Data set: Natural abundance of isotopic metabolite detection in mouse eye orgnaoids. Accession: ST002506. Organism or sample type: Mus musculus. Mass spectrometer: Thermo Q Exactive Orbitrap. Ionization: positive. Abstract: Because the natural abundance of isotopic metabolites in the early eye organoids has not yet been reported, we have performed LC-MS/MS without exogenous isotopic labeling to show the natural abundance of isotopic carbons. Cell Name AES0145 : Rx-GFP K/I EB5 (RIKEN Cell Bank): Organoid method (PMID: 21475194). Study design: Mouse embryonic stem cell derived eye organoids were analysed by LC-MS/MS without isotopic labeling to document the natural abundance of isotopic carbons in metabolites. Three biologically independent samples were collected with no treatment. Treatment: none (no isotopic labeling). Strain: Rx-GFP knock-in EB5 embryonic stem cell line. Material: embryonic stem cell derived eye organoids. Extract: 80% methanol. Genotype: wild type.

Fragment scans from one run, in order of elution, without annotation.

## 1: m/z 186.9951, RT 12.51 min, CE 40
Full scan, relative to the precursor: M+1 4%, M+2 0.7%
**Abundant (>20%)** 104.9922
**Low abundance (<5%)** 118.4647 / 90.6126 / 147.2810 / 119.1456 / 51.8323

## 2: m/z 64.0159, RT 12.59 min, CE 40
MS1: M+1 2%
**Abundant (>20%)** 58.9739 / 54.5205 / 58.3096 / 56.2688 / 57.0529 / 60.6438 / 57.8897 / 52.7197 / 57.4843 / 55.6248 / 59.9258 / 59.3574 / 58.9260 / 51.0037 / 51.3644 / 57.9244 / 56.6393 / 54.3821 / 50.0093 / 55.9888 / 61.6553 / 55.1124

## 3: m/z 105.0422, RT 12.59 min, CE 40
**Abundant (>20%)** 91.2012 / 87.5364 / 91.0774 / 55.8709 / 67.9649 / 51.5209 / 53.6137

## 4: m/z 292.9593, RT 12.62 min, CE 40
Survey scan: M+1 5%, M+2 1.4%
**Abundant (>20%)** 128.9533

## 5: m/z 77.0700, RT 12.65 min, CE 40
**Abundant (>20%)** 59.0598 / 77.0700 / 60.0438
**Low abundance (<5%)** 64.9995 / 64.4106 / 67.8985

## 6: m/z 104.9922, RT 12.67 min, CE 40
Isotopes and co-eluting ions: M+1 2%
**Abundant (>20%)** 56.5998 / 61.7895 / 85.9965 / 98.5154 / 52.0574 / 53.9423 / 53.4161

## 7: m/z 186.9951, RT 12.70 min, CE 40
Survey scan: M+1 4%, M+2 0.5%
**Abundant (>20%)** 104.9922
**Low abundance (<5%)** 150.2929 / 71.3506 / 61.1820 / 62.7129 / 136.3109 / 84.3491 / 77.7473 / 66.5340 / 53.5169 / 54.0775 / 56.7055

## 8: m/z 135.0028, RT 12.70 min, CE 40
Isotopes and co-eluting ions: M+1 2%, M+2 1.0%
**Abundant (>20%)** 135.0031 / 80.1444 / 70.6736 / 89.4998

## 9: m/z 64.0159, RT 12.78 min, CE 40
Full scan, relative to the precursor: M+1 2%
**Abundant (>20%)** 55.4914 / 50.6774

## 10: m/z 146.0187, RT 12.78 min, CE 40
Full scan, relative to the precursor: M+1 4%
**Abundant (>20%)** 104.9924 / 72.0809 / 57.0337
**Less abundant (5-20%)** 112.1129

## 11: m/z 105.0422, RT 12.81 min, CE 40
**Abundant (>20%)** 91.5527 / 88.7278 / 63.4065 / 68.4231 / 69.9957 / 51.2523

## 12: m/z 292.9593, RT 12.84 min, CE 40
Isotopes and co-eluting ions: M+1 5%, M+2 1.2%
**Abundant (>20%)** 128.9534

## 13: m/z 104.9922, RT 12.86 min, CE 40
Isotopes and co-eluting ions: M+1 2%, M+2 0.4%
**Abundant (>20%)** 87.6023 / 71.8389

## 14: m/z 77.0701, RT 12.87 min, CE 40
**Abundant (>20%)** 59.0598 / 77.0701 / 60.0438
**Low abundance (<5%)** 60.2817

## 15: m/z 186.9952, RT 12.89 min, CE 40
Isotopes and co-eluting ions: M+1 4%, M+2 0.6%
**Abundant (>20%)** 104.9922
**Low abundance (<5%)** 91.8235 / 154.6399 / 158.2591 / 75.8396 / 51.0939 / 57.1172

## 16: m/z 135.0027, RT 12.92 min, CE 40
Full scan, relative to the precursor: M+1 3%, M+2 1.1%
**Abundant (>20%)** 135.0032 / 109.2650 / 109.6888 / 107.8623 / 61.6599 / 63.5299

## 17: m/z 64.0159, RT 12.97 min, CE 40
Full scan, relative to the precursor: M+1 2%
**Abundant (>20%)** 61.9275 / 52.7631 / 50.7165 / 50.7816

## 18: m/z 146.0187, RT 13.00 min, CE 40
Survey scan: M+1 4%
**Abundant (>20%)** 104.9923 / 72.0808
**Less abundant (5-20%)** 67.0475

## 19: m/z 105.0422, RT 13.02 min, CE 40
**Abundant (>20%)** 72.4870 / 92.8787 / 55.0384 / 56.4013 / 71.3200 / 80.0994 / 52.3389

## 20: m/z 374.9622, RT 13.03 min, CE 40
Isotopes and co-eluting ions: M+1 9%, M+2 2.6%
**Abundant (>20%)** 128.9534

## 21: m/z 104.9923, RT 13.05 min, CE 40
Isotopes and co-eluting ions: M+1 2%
**Abundant (>20%)** 55.3251 / 87.6997 / 58.3702 / 89.4140 / 57.2427 / 56.3726

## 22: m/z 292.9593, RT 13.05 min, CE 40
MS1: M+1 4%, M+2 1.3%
**Abundant (>20%)** 128.9534

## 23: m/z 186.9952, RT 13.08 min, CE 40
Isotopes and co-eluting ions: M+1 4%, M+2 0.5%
**Abundant (>20%)** 104.9922
**Low abundance (<5%)** 70.8947 / 65.9018 / 62.0700

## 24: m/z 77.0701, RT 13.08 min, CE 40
**Abundant (>20%)** 59.0598 / 77.0700 / 60.0438
**Low abundance (<5%)** 74.5788 / 72.4249 / 62.9513

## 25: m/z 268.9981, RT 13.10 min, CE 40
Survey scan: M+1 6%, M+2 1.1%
**Abundant (>20%)** 104.9922

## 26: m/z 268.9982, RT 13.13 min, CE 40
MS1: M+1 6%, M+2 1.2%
**Abundant (>20%)** 104.9921 / 105.9955

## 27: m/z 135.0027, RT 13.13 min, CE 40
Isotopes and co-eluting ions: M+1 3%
**Abundant (>20%)** 135.0024 / 74.9950 / 91.5235 / 54.2616

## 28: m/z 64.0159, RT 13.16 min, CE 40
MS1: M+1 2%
**Abundant (>20%)** 51.7920

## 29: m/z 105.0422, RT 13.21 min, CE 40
**Abundant (>20%)** 88.8279 / 59.1461 / 82.9087 / 64.7719 / 84.8272 / 68.0292 / 97.8692

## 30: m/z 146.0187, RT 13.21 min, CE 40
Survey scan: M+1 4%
**Abundant (>20%)** 104.9922 / 72.0808
**Less abundant (5-20%)** 50.9315
